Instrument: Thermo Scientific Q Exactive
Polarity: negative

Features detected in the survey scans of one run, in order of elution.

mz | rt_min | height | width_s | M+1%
208.934 | 9.09 | 1.6e5 | 17 | -
235.953 | 9.10 | 3.5e5 | 12 | -
144.045 | 9.11 | 1.9e5 | 43 | -
123.902 | 9.11 | 1.1e5 | 29 | -
204.064 | 9.11 | 1.1e5 | 24 | -
72.009 | 9.11 | 1.0e5 | 3 | -
434.057 | 9.11 | 9.9e4 | 7 | -
85.999 | 9.12 | 5.6e5 | 135 | -
105.989 | 9.12 | 5.5e5 | 16 | -
302.106 | 9.12 | 3.6e5 | 9 | -
203.023 | 9.12 | 2.9e5 | 31 | -
350.084 | 9.12 | 4.1e5 | 9 | 23
268.122 | 9.12 | 3.7e5 | 6 | 10
200.023 | 9.12 | 1.9e5 | 12 | -
83.025 | 9.13 | 3.6e5 | 11 | -
217.002 | 9.13 | 3.2e5 | 32 | -
232.068 | 9.13 | 3.1e5 | 13 | -
224.165 | 9.13 | 2.4e5 | 11 | -
278.000 | 9.13 | 1.6e5 | 8 | -
250.111 | 9.13 | 1.6e5 | 6 | -
325.088 | 9.13 | 1.0e5 | 22 | -
172.957 | 9.13 | 2.1e5 | 26 | -
196.994 | 9.13 | 1.3e5 | 18 | -
112.985 | 9.14 | 1.2e5 | 123 | -
272.099 | 9.14 | 1.8e5 | 19 | -
164.140 | 9.15 | 7.2e5 | 4 | 6
130.132 | 9.15 | 2.5e5 | 2 | -
322.068 | 9.16 | 2.5e5 | 4 | -
102.019 | 9.16 | 1.4e5 | 8 | -
175.018 | 9.16 | 1.3e5 | 9 | -
142.998 | 9.16 | 1.0e5 | 31 | -
199.055 | 9.16 | 4.7e5 | 13 | -
119.035 | 9.16 | 3.9e5 | 8 | -
164.137 | 9.17 | 5.9e5 | 2 | -
145.025 | 9.17 | 1.6e5 | 7 | -
77.015 | 9.19 | 1.4e5 | 11 | -
286.140 | 9.19 | 1.3e5 | 8 | -
139.051 | 9.19 | 1.2e5 | 7 | -
313.086 | 9.19 | 1.2e5 | 7 | -
96.960 | 9.20 | 2.0e5 | 11 | -
